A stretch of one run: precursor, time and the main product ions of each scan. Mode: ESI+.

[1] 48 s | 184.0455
86.993 (3), 105.003 (6), 119.019 (6), 133.035 (2), 134.999 (3), 136.000 (20), 136.997 (2), 143.019 (10), 153.009 (2), 154.010 (14), 161.030 (100), 162.994 (2), 163.995 (22), 164.992 (3), 166.035 (3), 179.040 (14), 184.046 (25)

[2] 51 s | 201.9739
84.960 (8), 85.963 (3), 117.989 (4), 134.999 (8), 136.000 (46), 145.984 (3), 153.010 (4), 154.010 (24), 162.994 (6), 163.995 (49), 173.979 (6), 190.989 (7), 191.990 (100), 201.974 (11)

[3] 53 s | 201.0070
84.960 (86), 86.956 (4), 86.964 (2), 98.975 (5), 102.970 (16), 116.988 (6), 120.981 (5), 134.964 (6), 134.999 (48), 144.983 (4), 152.974 (4), 153.010 (23), 155.002 (3), 161.012 (2), 162.958 (4), 162.994 (50), 172.978 (7), 173.012 (7), 180.969 (5), 182.997 (2), 190.953 (4), 190.989 (100), 191.023 (5), 201.007 (6)

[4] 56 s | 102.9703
71.952 (4), 84.960 (100), 85.029 (5), 102.970 (39)

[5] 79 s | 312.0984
178.989 (17), 179.997 (3), 181.004 (2), 207.044 (56), 209.036 (11), 225.031 (100), 238.062 (8), 252.078 (18), 253.026 (3), 268.109 (7), 312.098 (22)

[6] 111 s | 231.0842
74.976 (1), 84.960 (1), 86.096 (1), 111.044 (1), 115.007 (1), 124.991 (1), 133.017 (1), 140.986 (2), 143.002 (6), 158.997 (15), 161.012 (17), 174.992 (1), 177.007 (16), 179.024 (2), 185.043 (1), 186.992 (3), 193.002 (1), 195.017 (1), 202.988 (1), 205.003 (4), 207.972 (1), 223.012 (1), 231.084 (100)

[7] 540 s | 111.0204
83.049 (9), 88.004 (100), 89.002 (3), 93.070 (5), 97.010 (72), 98.007 (2), 106.015 (5)

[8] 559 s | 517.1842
81.070 (3), 86.096 (3), 95.984 (3), 109.022 (3), 123.042 (4), 140.069 (3), 163.040 (4), 181.083 (4), 255.120 (6), 363.390 (3), 366.440 (3), 391.243 (4), 457.258 (5), 517.184 (100)

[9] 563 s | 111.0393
79.018 (2), 83.049 (5), 87.004 (7), 88.004 (100), 89.002 (3), 93.070 (2), 97.010 (69), 106.015 (4)

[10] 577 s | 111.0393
83.049 (3), 87.004 (10), 88.004 (100), 89.002 (3), 97.010 (62), 102.956 (2), 106.015 (4)

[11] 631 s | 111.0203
83.049 (3), 87.004 (7), 88.004 (100), 89.002 (3), 97.010 (69), 106.015 (3)

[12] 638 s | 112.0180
70.942 (9), 71.941 (3), 79.997 (2), 88.004 (10), 88.952 (9), 89.002 (100), 97.010 (8), 98.007 (75), 100.011 (3), 104.952 (2), 106.963 (4), 107.013 (6)

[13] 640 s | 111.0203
83.049 (3), 87.004 (8), 88.004 (100), 89.002 (2), 97.010 (65), 102.956 (2), 106.015 (3)

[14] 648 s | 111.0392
78.999 (2), 83.049 (4), 87.004 (7), 88.004 (100), 89.002 (3), 97.010 (70), 106.015 (4)

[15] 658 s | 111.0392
83.049 (3), 87.004 (7), 88.004 (100), 89.002 (3), 93.070 (2), 97.010 (68), 98.007 (2), 106.015 (4)

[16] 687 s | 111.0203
83.049 (3), 87.004 (5), 88.004 (100), 89.002 (3), 93.070 (2), 97.010 (69), 106.015 (4)

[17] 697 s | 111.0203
78.999 (3), 83.049 (3), 87.004 (5), 88.004 (100), 89.002 (3), 93.070 (3), 97.010 (69), 106.015 (4)

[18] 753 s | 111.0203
78.999 (2), 83.049 (3), 87.004 (7), 88.004 (100), 89.002 (3), 93.070 (2), 97.010 (66), 106.015 (4)

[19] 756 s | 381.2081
84.081 (3), 86.097 (2), 95.086 (2), 105.070 (5), 107.086 (4), 112.076 (2), 119.086 (2), 121.101 (11), 126.091 (4), 191.070 (2), 219.066 (4), 234.113 (3), 247.096 (3), 259.096 (6), 261.112 (100), 291.171 (5), 336.228 (4), 363.196 (2), 381.202 (14)

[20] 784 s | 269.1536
71.049 (11), 81.070 (23), 83.086 (4), 93.070 (9), 95.086 (18), 97.065 (10), 107.086 (12), 109.065 (9), 109.101 (13), 121.101 (12), 123.042 (9), 123.080 (14), 123.117 (4), 133.101 (7), 136.062 (10), 143.086 (5), 145.102 (4), 149.133 (8), 181.085 (7), 183.081 (8), 187.113 (9), 197.096 (26), 198.104 (51), 199.112 (21), 209.097 (14), 211.076 (12), 211.094 (7), 212.084 (16), 224.129 (9), 226.099 (23), 227.107 (64), 236.120 (12), 241.159 (4), 251.019 (10), 251.143 (11), 269.157 (100)

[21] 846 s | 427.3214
81.070 (37), 83.086 (100), 91.054 (16), 93.070 (34), 95.086 (67), 97.102 (8), 105.070 (32), 107.086 (35), 109.101 (40), 119.086 (33), 121.102 (33), 123.042 (16), 125.133 (42), 131.086 (24), 133.102 (22), 135.117 (32), 143.086 (24), 145.102 (19), 147.117 (21), 149.133 (9), 157.102 (22), 159.117 (23), 173.095 (12), 183.117 (21), 185.133 (20), 197.133 (21), 237.164 (9), 239.179 (22), 267.174 (29), 283.170 (18), 285.184 (34), 363.268 (16), 381.316 (25), 391.301 (31), 409.311 (63), 427.317 (55)

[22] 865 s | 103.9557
86.060 (25), 86.097 (25), 87.044 (100)

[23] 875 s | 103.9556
86.060 (12), 87.044 (100), 95.111 (10)

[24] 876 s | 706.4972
74.914 (3), 82.996 (3), 164.010 (3), 251.047 (5), 256.790 (3), 327.079 (79), 383.142 (48), 415.684 (4), 439.204 (73), 495.267 (100), 502.012 (4), 551.330 (59), 579.506 (3), 607.392 (67), 663.453 (50)

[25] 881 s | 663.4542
185.168 (3), 243.880 (3), 251.048 (5), 327.079 (66), 383.141 (54), 439.204 (65), 474.456 (3), 495.267 (100), 495.330 (3), 499.279 (4), 551.330 (80), 607.393 (47)

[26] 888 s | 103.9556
86.060 (18), 87.044 (100), 101.608 (14)

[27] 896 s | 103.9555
87.044 (100), 92.213 (16)

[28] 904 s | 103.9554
73.640 (9), 78.559 (10), 86.060 (13), 87.044 (100)

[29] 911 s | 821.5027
232.822 (5), 281.161 (6), 317.208 (8), 351.251 (28), 437.249 (8), 457.219 (24), 475.231 (100), 604.559 (6), 803.493 (8), 821.500 (87)

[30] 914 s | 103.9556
80.940 (10), 84.078 (9), 86.060 (13), 87.044 (100)

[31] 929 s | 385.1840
84.960 (34), 102.970 (8), 120.981 (4), 158.928 (18), 176.939 (48), 186.923 (6), 194.949 (18), 204.934 (32), 214.918 (10), 222.944 (19), 232.929 (100), 250.939 (82), 255.944 (7), 268.950 (3), 273.955 (4), 324.227 (5), 362.887 (5), 380.897 (3), 385.180 (2)

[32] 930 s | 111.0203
87.004 (3), 88.004 (100), 89.002 (2), 97.010 (68), 106.015 (4)

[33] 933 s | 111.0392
87.004 (4), 88.004 (100), 89.002 (3), 97.010 (63), 106.015 (3)

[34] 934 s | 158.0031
78.997 (8), 84.045 (4), 86.097 (2), 97.008 (73), 106.992 (30), 112.076 (6), 112.112 (6), 120.024 (3), 125.003 (100), 128.951 (2), 134.972 (4), 146.962 (3), 148.019 (4)

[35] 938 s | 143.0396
70.013 (8), 78.997 (6), 79.018 (63), 84.960 (5), 88.023 (43), 97.008 (47), 97.028 (4), 101.071 (2), 102.013 (5), 102.970 (2), 116.972 (3), 118.968 (4), 120.024 (100), 120.981 (2), 125.023 (3), 138.034 (3)

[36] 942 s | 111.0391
78.999 (2), 79.018 (4), 83.049 (9), 87.004 (7), 88.004 (100), 89.002 (2), 97.010 (73), 106.015 (4)

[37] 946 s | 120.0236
74.060 (2), 78.931 (4), 78.997 (11), 96.941 (4), 97.008 (100), 102.013 (4), 102.091 (18), 103.054 (5), 103.095 (2), 120.024 (84)

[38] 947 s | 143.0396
78.997 (5), 79.018 (4), 84.960 (3), 88.023 (3), 97.008 (48), 102.013 (5), 120.024 (100), 125.023 (3), 138.034 (3)

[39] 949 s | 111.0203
70.942 (3), 79.018 (4), 82.053 (2), 83.049 (16), 83.060 (3), 87.004 (5), 88.004 (100), 88.952 (2), 89.002 (3), 97.010 (73), 102.956 (2), 106.015 (5)

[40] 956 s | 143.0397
78.997 (6), 79.018 (3), 84.960 (3), 88.023 (2), 97.008 (48), 97.029 (3), 102.013 (5), 120.024 (100), 125.024 (4), 138.034 (2)

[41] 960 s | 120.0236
78.931 (3), 78.997 (12), 96.941 (3), 97.008 (100), 102.013 (5), 102.092 (8), 103.054 (3), 120.024 (84)

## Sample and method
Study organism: Solanum lycopersicum
Mass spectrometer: Q Exactive
Material: soil
Extract: methanol-water (1:1)
Method: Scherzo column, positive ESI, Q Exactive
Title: Tomato Endophyte Positive Mode
